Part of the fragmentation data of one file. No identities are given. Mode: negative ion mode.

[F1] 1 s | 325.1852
BEGIN PEAKS
58.5437(14)
64.1567(16)
66.4325(15)
94.1814(15)
134.6103(16)
174.8591(15)
274.8820(17)
325.1847(999)
END PEAKS

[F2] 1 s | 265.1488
BEGIN PEAKS
64.4850(12)
72.3492(11)
82.0729(11)
83.7369(11)
91.3233(16)
96.9601(247)
132.7834(12)
265.1481(999)
END PEAKS

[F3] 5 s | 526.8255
BEGIN PEAKS
155.0643(30)
182.1931(27)
294.8486(246)
312.8604(999)
330.8708(506)
END PEAKS

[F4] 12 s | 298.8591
BEGIN PEAKS
53.6266(484)
75.2392(530)
83.5416(620)
85.4378(641)
91.3161(999)
95.5364(642)
97.0441(569)
210.7050(628)
END PEAKS

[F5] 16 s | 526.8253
BEGIN PEAKS
89.0307(57)
93.0399(36)
283.0743(43)
294.8489(201)
312.8598(999)
330.8703(549)
436.3224(42)
END PEAKS

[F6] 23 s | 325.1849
BEGIN PEAKS
53.9086(8)
56.0532(12)
69.0857(9)
89.0084(13)
96.9598(11)
183.0125(21)
325.1844(999)
END PEAKS

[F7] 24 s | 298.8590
BEGIN PEAKS
52.5147(734)
53.3036(668)
54.8659(697)
77.8612(836)
157.4977(999)
END PEAKS

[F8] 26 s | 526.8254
BEGIN PEAKS
155.9512(32)
273.0081(36)
276.8417(38)
294.8491(229)
312.8604(999)
312.8958(41)
330.8714(445)
383.7892(31)
434.7397(34)
END PEAKS

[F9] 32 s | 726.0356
BEGIN PEAKS
78.9588(113)
96.9694(31)
198.9183(124)
240.9288(105)
262.0134(24)
282.0378(101)
300.0491(36)
300.9496(38)
312.9500(94)
365.6603(25)
383.9881(24)
384.9812(81)
401.9975(332)
402.9958(34)
424.9774(167)
444.0096(136)
495.0182(120)
531.3961(24)
549.0277(28)
585.0509(87)
606.0734(159)
628.0579(999)
END PEAKS

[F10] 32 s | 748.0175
BEGIN PEAKS
171.1853(480)
190.1196(520)
262.9113(614)
315.0666(574)
415.2992(534)
424.9792(999)
444.0104(656)
458.4550(521)
544.0981(631)
580.1475(632)
628.0547(888)
730.0050(659)
END PEAKS

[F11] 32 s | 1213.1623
BEGIN PEAKS
158.9255(82)
176.9357(21)
272.9574(110)
282.0389(132)
305.0187(29)
323.0271(48)
362.0045(99)
384.9844(295)
402.9951(131)
606.0755(999)
END PEAKS

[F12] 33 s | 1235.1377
BEGIN PEAKS
123.8592(24)
158.9257(46)
176.9367(26)
272.9562(133)
282.0383(108)
294.3483(21)
300.0488(22)
305.0201(23)
323.0288(82)
342.4032(21)
362.0042(109)
383.3693(22)
384.9843(310)
402.9948(127)
606.0756(999)
668.2617(21)
708.0254(46)
END PEAKS

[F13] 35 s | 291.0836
BEGIN PEAKS
94.9250(185)
96.9222(116)
104.9538(58)
168.0424(151)
170.2119(41)
242.0799(999)
286.8000(51)
END PEAKS

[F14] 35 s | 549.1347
BEGIN PEAKS
87.9036(601)
92.9279(787)
139.8932(634)
149.0456(621)
400.7284(667)
508.5773(753)
525.3203(999)
545.3627(764)
END PEAKS

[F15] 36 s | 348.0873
BEGIN PEAKS
92.9281(427)
94.9251(999)
96.9222(271)
102.9571(45)
108.8731(43)
112.9855(68)
145.0620(648)
152.8838(162)
154.8807(62)
161.9938(102)
209.9641(48)
211.9713(260)
212.8402(447)
213.0491(268)
END PEAKS

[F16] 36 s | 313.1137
BEGIN PEAKS
78.9589(27)
92.9280(762)
102.9569(772)
112.9856(69)
145.0618(37)
176.9105(999)
186.9392(131)
210.0382(72)
244.8975(807)
245.0434(24)
246.0988(72)
END PEAKS

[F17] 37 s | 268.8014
BEGIN PEAKS
61.9220(66)
65.8967(65)
77.8839(75)
92.9278(120)
94.9249(89)
96.0996(78)
150.0176(119)
160.8064(71)
166.0480(167)
192.0272(96)
210.0388(999)
211.0415(127)
END PEAKS

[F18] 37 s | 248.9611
BEGIN PEAKS
112.9858(999)
END PEAKS

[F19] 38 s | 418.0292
BEGIN PEAKS
112.9857(148)
128.0353(50)
160.0078(120)
181.9894(190)
199.0160(58)
214.0492(65)
304.0533(364)
316.0527(124)
350.0406(999)
372.0238(49)
END PEAKS

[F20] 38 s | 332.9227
BEGIN PEAKS
112.9858(999)
180.9730(43)
END PEAKS

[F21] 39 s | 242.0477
BEGIN PEAKS
78.9586(29)
89.0243(57)
100.9679(221)
132.0861(25)
168.0280(71)
168.0433(46)
174.0595(999)
174.1085(35)
175.0627(29)
242.0470(94)
END PEAKS

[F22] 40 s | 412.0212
BEGIN PEAKS
58.0713(58)
92.9276(70)
102.9568(99)
160.0076(87)
176.9101(91)
244.8979(264)
260.8916(391)
277.1842(66)
294.0699(73)
294.9768(64)
320.0268(101)
328.0584(999)
366.0135(257)
END PEAKS

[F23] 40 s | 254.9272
BEGIN PEAKS
78.9587(295)
102.9570(122)
112.9857(87)
186.9392(999)
187.0984(21)
254.9270(23)
END PEAKS

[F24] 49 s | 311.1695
BEGIN PEAKS
98.0945(15)
128.9223(20)
168.9906(21)
209.8317(17)
245.9229(17)
311.1692(999)
END PEAKS

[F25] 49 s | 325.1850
BEGIN PEAKS
51.8287(22)
55.6972(20)
64.3328(21)
68.3564(25)
69.6044(21)
71.3099(21)
73.6040(24)
78.7363(26)
95.1498(23)
96.8474(24)
96.9718(22)
171.3487(24)
193.9520(28)
325.1845(999)
END PEAKS

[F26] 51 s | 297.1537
BEGIN PEAKS
65.1498(17)
75.6138(15)
77.5968(13)
78.9588(25)
91.3238(30)
106.7035(16)
176.9360(172)
297.1530(999)
END PEAKS

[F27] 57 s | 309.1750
BEGIN PEAKS
83.1095(9)
85.0503(8)
96.9603(112)
98.0616(10)
309.1749(999)
END PEAKS

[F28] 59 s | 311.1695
BEGIN PEAKS
183.0124(18)
311.1691(999)
END PEAKS

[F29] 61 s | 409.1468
BEGIN PEAKS
311.1690(999)
312.1736(24)
END PEAKS

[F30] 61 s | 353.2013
BEGIN PEAKS
78.9588(23)
96.9602(92)
96.9696(63)
198.9181(46)
206.1007(5)
213.2627(5)
216.9284(35)
316.8390(11)
353.2009(999)
END PEAKS

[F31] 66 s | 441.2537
BEGIN PEAKS
96.9602(76)
127.9711(12)
277.2650(11)
441.2531(999)
END PEAKS

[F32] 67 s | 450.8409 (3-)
BEGIN PEAKS
96.9697(156)
117.9262(45)
155.1967(43)
198.9182(561)
216.9290(999)
284.6872(46)
316.8397(560)
334.8507(743)
352.8612(225)
353.2001(315)
366.7221(49)
396.8012(171)
414.8104(100)
429.8570(44)
1149.5913(54)
END PEAKS

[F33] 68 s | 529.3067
BEGIN PEAKS
51.9152(18)
58.0761(18)
96.9599(27)
123.8800(19)
140.1760(21)
198.2550(19)
405.9590(21)
407.2514(21)
441.0997(20)
529.3058(999)
END PEAKS

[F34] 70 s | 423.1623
BEGIN PEAKS
96.9602(31)
214.2032(20)
314.3716(22)
325.1847(999)
326.1874(42)
END PEAKS

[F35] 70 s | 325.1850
BEGIN PEAKS
183.0118(35)
325.1848(999)
END PEAKS

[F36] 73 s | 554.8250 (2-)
BEGIN PEAKS
91.3237(74)
114.6257(76)
150.0072(93)
192.2517(81)
198.9179(140)
204.5784(80)
207.1351(85)
216.9287(278)
300.8660(140)
318.8763(338)
336.8868(99)
340.8586(161)
402.8129(539)
420.8264(999)
438.8353(470)
525.8837(92)
999.4263(97)
END PEAKS

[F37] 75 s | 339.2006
BEGIN PEAKS
55.8918(24)
61.0378(20)
258.0581(28)
339.2003(999)
END PEAKS

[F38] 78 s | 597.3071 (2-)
BEGIN PEAKS
89.2682(52)
96.9696(53)
115.3291(44)
123.2061(48)
144.3690(55)
152.9957(738)
223.0022(68)
241.0122(289)
281.2494(470)
315.0492(108)
330.1963(51)
410.8935(56)
597.3058(999)
669.4805(57)
791.1022(54)
END PEAKS

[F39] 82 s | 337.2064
BEGIN PEAKS
71.9486(8)
78.9588(107)
96.9602(116)
96.9696(216)
180.9077(16)
198.9181(189)
216.9281(106)
248.1578(9)
282.8552(13)
300.8668(143)
318.8779(14)
337.2061(999)
END PEAKS

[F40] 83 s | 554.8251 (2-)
BEGIN PEAKS
89.2999(85)
91.3165(220)
96.9696(131)
111.9294(88)
136.2288(85)
152.7093(79)
198.9182(163)
216.9279(371)
236.6007(81)
300.8661(383)
318.8763(339)
402.8144(814)
420.8236(999)
438.8376(478)
456.8469(318)
606.2414(96)
845.6074(100)
END PEAKS

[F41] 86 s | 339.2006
BEGIN PEAKS
183.0126(28)
339.2003(999)
END PEAKS

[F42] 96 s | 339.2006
BEGIN PEAKS
58.9157(16)
91.0258(21)
99.0847(22)
235.9535(19)
253.2307(28)
261.2085(21)
339.2003(999)
END PEAKS

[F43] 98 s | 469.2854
BEGIN PEAKS
96.9601(80)
100.0997(10)
133.8787(11)
282.9867(12)
299.2401(13)
379.3390(14)
469.2846(999)
END PEAKS

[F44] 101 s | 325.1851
BEGIN PEAKS
59.0261(11)
90.9623(11)
105.1318(12)
129.8682(13)
182.0569(16)
183.0119(17)
325.1846(999)
END PEAKS

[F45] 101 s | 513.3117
BEGIN PEAKS
55.0379(17)
96.9602(76)
206.9313(18)
226.9209(17)
298.8576(37)
316.8691(43)
378.3214(19)
513.3102(999)
END PEAKS

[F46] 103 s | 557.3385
BEGIN PEAKS
54.0132(19)
96.9598(27)
126.9639(26)
193.9110(28)
285.1515(28)
298.6991(30)
557.3370(999)
END PEAKS

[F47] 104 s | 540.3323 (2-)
BEGIN PEAKS
96.9698(21)
159.9050(22)
224.0695(123)
225.9165(22)
255.2331(999)
256.2379(29)
304.0977(24)
364.4759(24)
480.3098(765)
553.6157(25)
589.2504(24)
785.3818(26)
END PEAKS

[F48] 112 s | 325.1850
BEGIN PEAKS
56.9848(9)
70.0134(9)
70.9061(10)
127.1233(13)
183.0123(12)
216.2551(12)
325.1844(999)
END PEAKS

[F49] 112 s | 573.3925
BEGIN PEAKS
224.0690(103)
288.2931(999)
330.8822(23)
361.8204(22)
471.7812(22)
481.2297(22)
513.3704(369)
541.5291(23)
545.9357(22)
END PEAKS

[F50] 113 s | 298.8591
BEGIN PEAKS
57.0209(699)
63.9327(801)
78.9593(874)
134.0730(841)
225.9895(999)
END PEAKS

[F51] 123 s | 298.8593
BEGIN PEAKS
91.8660(967)
183.2028(999)
END PEAKS

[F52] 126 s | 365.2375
BEGIN PEAKS
59.0593(15)
96.9600(38)
110.1430(21)
196.9609(22)
216.8092(23)
336.2246(20)
365.2371(999)
END PEAKS

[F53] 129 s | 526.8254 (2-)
BEGIN PEAKS
74.3853(38)
75.4960(36)
149.6220(38)
239.6261(40)
256.3708(38)
294.8501(77)
312.8604(999)
330.8712(597)
344.7363(45)
366.8439(41)
390.6889(41)
440.8160(38)
465.5778(38)
END PEAKS

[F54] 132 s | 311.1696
BEGIN PEAKS
165.8775(9)
180.0421(10)
183.0124(14)
215.0230(8)
267.0216(9)
294.9991(10)
311.1689(999)
END PEAKS

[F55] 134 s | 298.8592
BEGIN PEAKS
54.0663(830)
77.9358(837)
215.0079(999)
END PEAKS

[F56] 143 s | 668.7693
BEGIN PEAKS
56.9390(224)
130.1207(272)
267.0398(265)
271.8205(292)
318.8767(265)
418.7804(330)
436.7943(999)
454.7998(426)
463.9929(264)
488.4827(263)
613.4202(317)
END PEAKS

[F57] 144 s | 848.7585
BEGIN PEAKS
456.8451(999)
554.8195(331)
603.4258(154)
818.4233(175)
END PEAKS

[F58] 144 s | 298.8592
BEGIN PEAKS
50.4368(656)
51.7464(693)
53.1942(674)
59.6239(731)
91.3248(767)
114.4344(734)
139.1808(999)
206.5435(863)
214.5996(921)
270.5548(889)
END PEAKS

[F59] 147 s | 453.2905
BEGIN PEAKS
79.0080(18)
96.9602(49)
102.1297(21)
173.0612(21)
289.2395(23)
355.9475(23)
364.0891(30)
368.7084(22)
453.2904(999)
END PEAKS

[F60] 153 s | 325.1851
BEGIN PEAKS
51.0536(9)
57.9242(9)
69.8991(11)
183.0128(12)
194.9572(11)
306.8185(44)
325.1845(999)
END PEAKS

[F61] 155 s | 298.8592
BEGIN PEAKS
78.9585(239)
90.0442(180)
280.8093(999)
END PEAKS

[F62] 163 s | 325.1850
BEGIN PEAKS
60.9948(9)
161.1431(11)
183.0116(26)
190.2332(16)
228.1339(13)
306.8184(46)
325.1845(999)
END PEAKS

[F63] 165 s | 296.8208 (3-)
BEGIN PEAKS
78.9587(102)
176.9360(170)
178.8844(28)
196.8950(31)
216.8538(62)
278.8097(999)
279.8094(40)
296.8203(192)
END PEAKS

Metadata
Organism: Homo sapiens
MS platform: Thermo Q Exactive Orbitrap
Preparation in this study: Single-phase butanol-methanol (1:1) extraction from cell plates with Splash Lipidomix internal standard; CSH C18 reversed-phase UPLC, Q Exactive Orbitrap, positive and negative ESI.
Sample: strain: LNCaP AI; material: LNCaP AI cells; extract: butanol-methanol (1:1); method: negative polarity, reversed-phase C18; chromatography: Reversed phase; Acquity CSH C18 (100 x 2.1mm, 1.7um)
Data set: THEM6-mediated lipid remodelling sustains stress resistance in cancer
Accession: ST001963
